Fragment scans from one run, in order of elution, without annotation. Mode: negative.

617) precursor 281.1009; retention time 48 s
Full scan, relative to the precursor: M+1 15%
msms = [(61.9898,6),(79.9625,8),(80.9659,2),(84.9354,2),(85.0636,2),(96.9623,16),(116.0742,2),(129.0527,100),(135.0003,2),(149.0214,4),(150.9712,2),(151.0385,6),(157.1290,2),(169.0438,2),(198.0700,2),(199.1690,2),(241.0767,2),(271.1631,2)]

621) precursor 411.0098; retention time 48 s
msms = [(59.0161,1),(79.9588,2),(80.9659,2),(93.0333,10),(156.9934,1),(181.0630,1),(184.0494,1),(195.0402,8),(231.0897,1),(243.0727,1),(271.0775,2),(272.0779,1),(273.0940,11),(289.0812,4),(311.0396,1),(333.2936,2),(351.9350,2),(353.0509,100),(353.1962,2),(354.0523,5),(375.0298,28),(376.0400,2)]

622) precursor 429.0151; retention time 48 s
msms = [(59.0129,9),(61.9898,9),(79.9563,2),(93.0333,3),(100.9203,3),(100.9345,3),(129.0511,5),(156.9934,3),(224.9936,3),(255.2260,3),(271.0798,5),(272.0917,3),(277.0089,3),(298.9958,5),(353.0430,9),(355.0603,9),(371.0593,100),(372.0641,5),(375.0352,9),(391.0034,5),(392.9981,3),(411.2530,3)]

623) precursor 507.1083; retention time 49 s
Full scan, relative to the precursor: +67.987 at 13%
msms = [(61.9887,3),(129.0511,6),(187.0140,3),(197.0075,3),(223.0315,3),(271.0659,3),(281.1049,3),(281.2510,3),(282.2487,9),(298.9982,3),(353.0457,3),(355.0603,100),(356.0645,6),(371.0512,25),(372.0587,3),(375.0298,9),(376.0100,3),(376.0318,9),(377.0052,3),(377.0543,12),(429.0604,3),(507.1094,6)]

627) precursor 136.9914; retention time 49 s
msms = [(45.9935,10),(65.0400,20),(79.9625,90),(91.0168,10),(91.0343,10),(93.0347,100),(99.9290,40),(108.0199,10)]

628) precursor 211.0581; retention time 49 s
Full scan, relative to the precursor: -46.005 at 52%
msms = [(59.0118,20),(68.9920,40),(79.9550,20),(93.0347,20),(96.9568,20),(129.0543,100),(164.9980,20)]

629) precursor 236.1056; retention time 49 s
msms = [(59.0118,11),(61.9843,11),(63.9635,63),(79.9600,61),(96.9582,11),(116.0499,21),(116.0621,11),(129.0527,21),(135.0427,11),(148.0538,21),(151.0731,11),(177.0955,100),(192.1155,32)]

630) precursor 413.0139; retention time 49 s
msms = [(59.0118,20),(177.0843,20),(192.1175,20),(255.2238,20),(255.2395,40),(335.2949,20),(353.0404,40),(353.0536,40),(355.0551,80),(356.0433,20),(374.9917,20),(375.0216,100),(376.0318,20),(377.0270,60),(377.0406,20),(379.2813,20)]

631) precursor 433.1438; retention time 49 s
msms = [(59.0150,6),(61.9887,6),(74.0040,3),(96.9596,3),(116.9098,3),(129.0543,100),(130.0619,6),(146.9667,3),(151.0385,6),(153.0501,12),(169.0420,6),(209.1182,12),(255.2373,6),(281.1002,28),(353.0483,6),(355.0551,6),(371.3327,6),(373.0514,6),(374.2302,6),(375.0325,35),(376.0209,6),(415.3179,25)]

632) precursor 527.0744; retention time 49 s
msms = [(61.9898,6),(96.9609,3),(129.0559,9),(157.1307,3),(169.0456,3),(257.0408,3),(281.0908,3),(281.1049,3),(357.0542,3),(371.0674,3),(375.0270,100),(375.0543,6),(376.0400,9),(415.3150,6),(433.2472,3),(433.3232,9),(433.3408,6)]

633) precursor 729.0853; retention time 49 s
msms = [(129.0559,4),(267.2369,4),(279.2328,4),(280.2316,4),(281.2510,13),(353.0430,100),(354.0417,9),(354.0629,4),(371.0620,4),(375.0243,22),(465.3039,4),(527.2691,9),(729.0872,66)]

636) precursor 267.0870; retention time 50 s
msms = [(61.9865,100),(81.9513,50),(95.9343,50),(98.9538,100),(98.9622,50),(114.9311,50),(115.0365,50),(116.0712,50),(129.0543,100),(171.1385,50),(177.0675,50),(179.0851,50),(179.0964,50)]

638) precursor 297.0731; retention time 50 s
msms = [(61.9898,4),(85.0287,4),(96.9568,4),(101.0602,4),(129.0543,100),(155.1065,4),(169.0512,4),(183.0006,4),(196.0030,4),(237.0532,4),(239.0564,4),(279.2259,4),(281.2417,8)]

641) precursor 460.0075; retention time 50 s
msms = [(59.0086,12),(61.9854,24),(61.9898,12),(129.0607,36),(129.0863,12),(130.0523,24),(146.9668,12),(171.0576,12),(192.0397,12),(195.0304,12),(273.0941,12),(289.0980,12),(353.0458,100),(354.0498,12),(355.0711,12),(375.0245,68),(376.0211,12)]

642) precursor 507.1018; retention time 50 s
msms = [(129.0575,34),(130.0539,9),(169.0494,9),(187.0103,9),(282.2441,17),(353.0484,17),(353.9652,9),(355.0605,100),(356.0753,9),(361.9966,9),(375.0326,26),(376.0510,9),(377.0353,26),(460.3254,9)]

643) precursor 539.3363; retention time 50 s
msms = [(146.9702,15),(180.0228,7),(217.1511,7),(237.1094,7),(254.9725,7),(261.1505,15),(277.1728,15),(281.1003,7),(283.2530,7),(293.1714,100),(293.2003,7),(294.1731,7),(353.0352,30),(353.0616,7),(355.0499,15),(371.0540,22),(372.0697,15),(375.0136,7),(375.0381,15),(376.0265,7),(377.0299,15),(454.2618,7)]

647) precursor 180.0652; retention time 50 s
msms = [(61.9876,1),(63.9590,1),(65.9977,1),(79.9563,100),(92.0507,2),(116.0742,1),(148.0368,3)]

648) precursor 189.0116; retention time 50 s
msms = [(41.9981,11),(60.9652,23),(65.9966,11),(79.9576,100),(108.0243,23),(109.0300,34),(117.0269,23),(129.0527,34),(148.0419,23)]

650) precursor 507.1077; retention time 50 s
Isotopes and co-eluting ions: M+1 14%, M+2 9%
msms = [(59.0129,3),(61.9887,5),(127.0334,3),(129.0559,8),(187.0160,8),(282.2559,5),(311.0918,3),(329.0490,3),(353.0352,3),(353.9414,3),(354.0207,3),(354.0498,8),(354.9810,5),(355.0658,100),(371.0567,8),(371.0784,3),(375.0081,3),(376.0374,3),(377.0272,17),(378.0155,3),(378.0428,3)]

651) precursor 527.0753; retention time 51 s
msms = [(129.0495,5),(146.9651,2),(271.0637,2),(281.1027,2),(283.2577,2),(353.0379,2),(355.0420,5),(355.0552,7),(355.0658,5),(357.0490,2),(368.1581,2),(371.0432,2),(375.0218,100),(376.0238,5),(376.0428,5),(377.0272,2),(383.9588,2)]

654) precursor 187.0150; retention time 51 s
msms = [(42.9993,29),(58.9676,4),(71.0141,4),(79.9563,7),(79.9626,4),(83.0502,4),(107.0525,15),(115.0185,100),(129.0576,11)]

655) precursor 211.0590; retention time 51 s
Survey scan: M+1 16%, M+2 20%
msms = [(59.0107,25),(61.9899,25),(79.0205,25),(96.9610,25),(97.0261,25),(115.0230,75),(123.0443,25),(129.0560,100),(187.0411,25)]

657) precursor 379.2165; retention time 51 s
msms = [(79.9551,8),(96.9624,33),(98.9497,16),(129.0576,100),(151.0300,8),(151.0421,8),(281.0722,8),(281.2442,24),(283.2649,41),(299.1540,8),(299.2609,33),(333.2990,8),(379.2132,95)]

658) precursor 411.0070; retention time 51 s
msms = [(59.0140,4),(74.0186,4),(96.9624,8),(129.0512,12),(283.2602,8),(283.2744,12),(333.2759,4),(351.0344,8),(353.0460,100),(354.0288,4),(375.0328,96),(376.0321,4),(379.2022,4),(379.2214,4)]

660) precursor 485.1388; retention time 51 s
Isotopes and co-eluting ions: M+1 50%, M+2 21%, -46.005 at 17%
msms = [(59.0118,10),(61.9855,5),(74.0065,20),(119.9467,5),(129.0528,15),(130.0572,5),(146.9652,5),(157.1185,5),(169.0495,5),(171.0467,5),(171.0595,10),(192.0495,100),(193.0556,10),(209.1143,5),(233.1515,5),(281.1005,10),(289.0910,10),(344.0977,10),(353.0460,5),(375.0328,15),(376.0376,10),(415.3211,10)]

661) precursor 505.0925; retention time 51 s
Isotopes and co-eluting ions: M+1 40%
msms = [(59.0151,3),(116.9342,1),(129.0576,2),(143.1070,1),(146.9617,1),(149.0593,1),(192.0378,1),(192.0514,3),(255.2352,1),(287.1305,1),(289.1029,2),(352.9588,1),(353.0486,43),(353.1991,1),(354.0473,3),(354.0605,1),(355.0554,1),(371.0596,1),(375.0301,100),(376.0294,5),(485.1773,2),(485.2887,2)]

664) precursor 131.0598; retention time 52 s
msms = [(68.9979,100),(86.9375,100),(97.9320,100),(100.9317,100)]

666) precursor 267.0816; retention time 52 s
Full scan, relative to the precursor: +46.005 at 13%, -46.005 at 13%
msms = [(59.0118,25),(61.9888,25),(68.9932,25),(96.9610,50),(98.9567,25),(115.0426,75),(119.0481,25),(123.0801,25),(129.0576,100),(157.1238,25),(171.1331,25),(209.0696,25),(241.0703,25)]

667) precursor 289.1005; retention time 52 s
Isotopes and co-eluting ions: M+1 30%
msms = [(61.9843,25),(74.0077,100),(115.0396,25),(117.0330,25),(129.0608,25),(171.1349,25),(227.1996,25),(267.1361,25),(270.0562,25)]

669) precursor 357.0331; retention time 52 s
msms = [(59.0129,32),(61.9910,32),(79.9551,49),(80.9634,16),(81.9526,49),(93.0320,16),(129.0576,32),(187.0103,16),(249.0881,16),(257.2438,16),(262.0324,49),(263.0319,49),(264.0242,100),(264.0379,32),(329.0466,32),(339.2072,81)]

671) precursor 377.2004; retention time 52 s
msms = [(61.9888,20),(79.9538,20),(96.9583,80),(96.9666,40),(146.9703,20),(221.1470,20),(271.0685,60),(272.0757,20),(279.2354,40),(297.2371,60),(297.2565,40),(375.0219,100),(375.2260,20),(375.2723,20)]

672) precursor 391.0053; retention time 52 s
msms = [(59.0151,8),(60.0112,4),(61.9877,13),(74.0089,13),(96.9652,4),(129.0560,13),(146.9669,4),(155.1101,4),(192.0495,17),(266.9754,4),(271.0754,4),(375.0491,8),(377.1856,8),(377.2211,4),(377.2375,8),(391.0010,100)]

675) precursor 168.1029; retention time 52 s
msms = [(61.9898,67),(79.9600,33),(82.9503,100),(132.8668,67)]

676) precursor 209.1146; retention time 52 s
msms = [(61.9887,50),(80.9671,100),(97.0647,50),(105.9604,100),(132.8684,50),(141.0835,50)]

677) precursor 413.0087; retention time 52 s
msms = [(41.9981,5),(61.9876,5),(92.9263,5),(93.0374,5),(96.9609,10),(129.0527,5),(129.0623,5),(174.0570,5),(262.0254,5),(272.0802,5),(289.0812,5),(312.1682,5),(335.3027,10),(353.0457,83),(353.9413,5),(354.0417,10),(355.0604,100),(356.0539,5),(375.0298,90),(376.0264,5),(377.0325,33),(378.0563,5)]

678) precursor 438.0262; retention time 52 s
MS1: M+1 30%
msms = [(353.0457,100),(354.0523,5),(375.0270,20),(376.0345,1)]

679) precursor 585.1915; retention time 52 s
msms = [(101.0531,3),(129.0559,20),(130.0523,3),(153.0518,3),(209.1080,3),(209.1202,3),(255.2305,10),(281.0884,30),(282.0953,3),(286.1263,3),(351.9271,3),(353.0483,100),(354.0549,6),(375.0135,6),(375.0298,16),(432.9840,6)]

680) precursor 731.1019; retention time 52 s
msms = [(129.0591,15),(255.2328,15),(256.2372,8),(267.2346,15),(281.1002,15),(281.2392,15),(353.0457,96),(354.0549,15),(355.0471,30),(355.0630,30),(355.0762,15),(356.0407,8),(375.0216,15),(432.9869,8),(731.1032,100)]

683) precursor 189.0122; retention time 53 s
msms = [(59.9568,100),(117.0268,100),(146.0330,100),(159.0370,100)]

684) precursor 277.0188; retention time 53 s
msms = [(59.0161,3),(76.0327,2),(77.0370,3),(79.9563,3),(93.0360,100),(121.0309,7),(127.1063,2),(129.0559,2),(134.0371,5),(139.9891,2),(156.9951,2),(205.1444,2),(205.1686,2),(258.9163,3)]

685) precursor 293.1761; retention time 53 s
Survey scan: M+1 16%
msms = [(71.0129,4),(77.0420,2),(79.9563,2),(93.0360,4),(96.9609,3),(129.0511,2),(136.0882,3),(145.1192,2),(177.0880,2),(192.1155,9),(193.1218,2),(193.1570,3),(205.1203,2),(218.0879,2),(220.1450,56),(221.1552,100),(236.1043,42),(249.1922,2),(293.1785,4)]

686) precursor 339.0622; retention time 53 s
msms = [(59.0139,10),(61.9898,10),(96.9609,5),(115.0259,5),(119.9482,16),(129.0543,26),(146.9684,10),(177.0918,5),(183.0100,16),(186.9948,5),(187.0544,5),(192.1175,10),(205.1143,5),(209.1100,5),(218.0921,5),(220.1450,32),(221.1490,100),(221.1740,5),(236.1065,26),(236.1172,10),(255.2238,5),(293.1737,5)]

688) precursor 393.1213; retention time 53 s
msms = [(79.9563,2),(80.9684,1),(93.0347,8),(195.0461,5),(241.0701,1),(271.0798,4),(273.0870,4),(289.0836,3),(325.0619,1),(353.0483,100),(353.2041,1),(354.0549,2)]

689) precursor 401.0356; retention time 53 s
msms = [(61.9887,5),(76.9692,5),(79.9600,15),(96.9623,5),(119.0450,5),(146.9667,10),(149.0591,5),(169.0968,5),(241.0679,5),(247.0695,5),(249.0901,5),(261.0097,10),(262.0276,10),(271.0729,5),(273.0847,5),(283.2647,5),(287.1302,5),(289.0812,5),(329.0438,100),(329.0769,5),(330.0462,5),(353.0404,79)]

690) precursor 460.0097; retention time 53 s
msms = [(61.9898,11),(129.0543,33),(130.0571,22),(329.0412,11),(329.0616,11),(353.0378,22),(353.0536,22),(354.0497,11),(375.0243,100),(376.0182,11),(401.0362,11)]

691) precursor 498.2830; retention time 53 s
msms = [(61.9876,67),(129.0543,67),(353.0509,100),(354.0549,33),(355.0498,33),(355.0630,33),(355.0762,33),(356.0672,67),(375.0216,100),(376.0209,33),(377.0216,33),(413.2673,33),(460.3132,33)]

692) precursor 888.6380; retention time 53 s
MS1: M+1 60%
msms = [(129.0559,100),(130.0587,8),(281.2440,2),(498.2883,4),(498.3071,2),(716.5114,4),(716.5452,4),(744.5035,2),(744.5572,23),(745.5391,2),(770.5650,2),(888.6270,98)]

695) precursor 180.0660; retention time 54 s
msms = [(61.9875,2),(63.9645,1),(64.0038,1),(67.0163,1),(77.0357,1),(78.9155,1),(79.9574,100),(88.0189,1),(92.0532,3),(148.0434,3)]

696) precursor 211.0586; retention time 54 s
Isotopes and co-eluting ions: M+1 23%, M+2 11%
msms = [(59.0171,40),(79.9537,60),(96.9580,60),(107.0159,20),(129.0557,100),(148.0451,20),(165.0050,20)]

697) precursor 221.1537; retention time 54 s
msms = [(59.0106,30),(76.9716,15),(77.0357,15),(79.9537,30),(96.9580,15),(121.0261,15),(129.0541,15),(130.9799,30),(135.9651,15),(148.9886,45),(164.0749,30),(164.0857,15),(177.0897,15),(205.1220,15),(206.1275,30),(221.1570,100)]

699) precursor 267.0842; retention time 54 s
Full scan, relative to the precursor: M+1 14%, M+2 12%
msms = [(59.0139,40),(79.9574,20),(95.9369,20),(96.9594,40),(98.9523,40),(115.0333,40),(129.0541,100),(151.0418,20),(179.0811,20),(181.9885,20),(198.0559,20),(198.0697,40),(225.0271,20),(241.2182,20)]

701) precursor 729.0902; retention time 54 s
msms = [(94.0388,1),(129.0509,1),(198.0598,1),(253.2138,1),(262.0228,1),(262.0387,3),(263.0268,4),(267.2251,1),(281.0999,1),(282.2412,1),(351.0099,1),(353.0452,100),(354.0439,7),(355.0519,3),(356.0375,3),(356.0614,13),(357.0670,3),(375.0293,7),(729.0824,46)]

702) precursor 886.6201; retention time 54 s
msms = [(129.0557,100),(241.0065,6),(353.0558,35),(354.0492,11),(375.0129,6),(714.5333,6),(729.0444,6),(729.0710,11),(729.4884,6),(729.5302,11),(729.5453,6),(729.5871,11),(730.0730,6),(742.5025,6),(742.5370,17)]

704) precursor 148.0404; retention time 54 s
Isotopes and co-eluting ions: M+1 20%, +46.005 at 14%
msms = [(46.9966,50),(61.9886,50),(92.0411,50),(92.0505,50),(92.0586,100),(102.0413,100),(118.0336,100),(120.0450,50),(131.0443,100),(146.0260,50)]

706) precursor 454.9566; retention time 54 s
msms = [(61.9842,2),(77.0369,2),(93.0346,9),(100.9273,2),(116.9294,2),(127.1093,2),(129.0589,2),(134.0353,2),(156.9949,2),(185.0761,2),(187.0138,2),(231.0830,2),(273.0913,2),(289.0760,2),(353.0478,100),(354.0465,15),(354.0677,11),(355.0493,3),(371.0534,12),(373.0102,3),(375.0293,12),(392.0038,3)]

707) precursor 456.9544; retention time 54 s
msms = [(59.0139,2),(61.9897,3),(79.9574,2),(93.0332,3),(100.9315,6),(116.9249,2),(119.9480,2),(129.0525,5),(156.9897,2),(157.0020,2),(172.9499,2),(187.0119,2),(255.2280,3),(281.1093,2),(353.0452,100),(354.0280,3),(354.0492,6),(355.0493,9),(356.0720,3),(372.0366,3),(372.0555,5),(375.0266,12)]

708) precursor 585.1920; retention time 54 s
msms = [(78.9142,5),(129.0557,33),(146.9631,5),(153.0534,10),(209.1118,5),(255.2324,5),(280.2195,10),(281.1069,100),(282.0925,5),(282.1091,5),(287.1275,5),(353.0346,15),(354.0624,5),(355.0414,5),(355.0625,5),(372.0474,5),(372.0745,5),(375.0266,10)]

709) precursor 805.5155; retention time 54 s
msms = [(61.9886,50),(129.0557,25),(255.2234,25),(281.0951,50),(281.2483,50),(375.0320,50),(585.2509,25),(585.3801,25),(586.2167,25),(660.4946,25),(662.4570,25),(730.5211,25),(731.5430,100),(731.5582,100),(731.5886,75),(747.5191,25),(753.5628,25),(756.5861,25)]

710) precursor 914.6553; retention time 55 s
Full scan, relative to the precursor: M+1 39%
msms = [(129.0557,98),(130.0601,5),(182.8178,5),(700.4693,5),(731.5278,9),(731.5658,9),(742.5294,5),(747.5306,5),(770.5444,9),(771.5784,9),(805.4702,9),(805.5579,9),(805.6017,5),(914.6451,100)]

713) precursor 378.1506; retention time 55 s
msms = [(61.9898,75),(80.9140,25),(80.9607,25),(96.9581,50),(124.0061,25),(129.0558,25),(220.1365,25),(220.1490,50),(221.1509,75),(236.0998,100),(277.0041,25),(277.0275,50),(293.1783,50),(298.1361,25),(298.2332,25),(298.2550,25),(360.1699,25)]

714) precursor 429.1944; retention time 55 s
msms = [(59.0171,15),(61.9887,23),(77.0432,15),(93.0346,23),(96.9553,23),(100.9386,15),(129.0590,41),(135.0394,15),(272.0823,15),(277.0135,15),(277.1398,30),(298.9883,46),(353.0296,15),(353.0507,23),(371.0374,30),(371.0564,100),(372.0477,15),(372.0721,15),(375.0241,15),(390.9949,15),(393.0007,15),(411.2870,15)]

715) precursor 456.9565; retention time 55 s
msms = [(61.9876,1),(78.9193,1),(79.9612,1),(83.0475,1),(100.9316,3),(129.0542,2),(255.2281,1),(262.0320,1),(353.0454,100),(354.0468,6),(355.0495,12),(356.0617,3),(371.0591,1),(372.0531,5),(375.0295,18),(377.0268,2),(411.2898,1),(429.2930,1)]

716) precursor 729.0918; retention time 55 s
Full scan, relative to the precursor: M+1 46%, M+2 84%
msms = [(214.0293,2),(255.2304,3),(267.2368,2),(281.2438,2),(351.0154,2),(351.9322,2),(353.0481,100),(354.0573,5),(355.0575,2),(375.0295,19),(376.0343,3),(729.0829,68)]

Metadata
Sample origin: Homo sapiens
Instrument: ABI Sciex 6600 TripleTOF
Study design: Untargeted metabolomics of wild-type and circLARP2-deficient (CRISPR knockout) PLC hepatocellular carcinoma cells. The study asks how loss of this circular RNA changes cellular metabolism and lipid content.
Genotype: circLARP2 knockout
Strain: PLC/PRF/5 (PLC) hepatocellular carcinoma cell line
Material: Cultured cells
Run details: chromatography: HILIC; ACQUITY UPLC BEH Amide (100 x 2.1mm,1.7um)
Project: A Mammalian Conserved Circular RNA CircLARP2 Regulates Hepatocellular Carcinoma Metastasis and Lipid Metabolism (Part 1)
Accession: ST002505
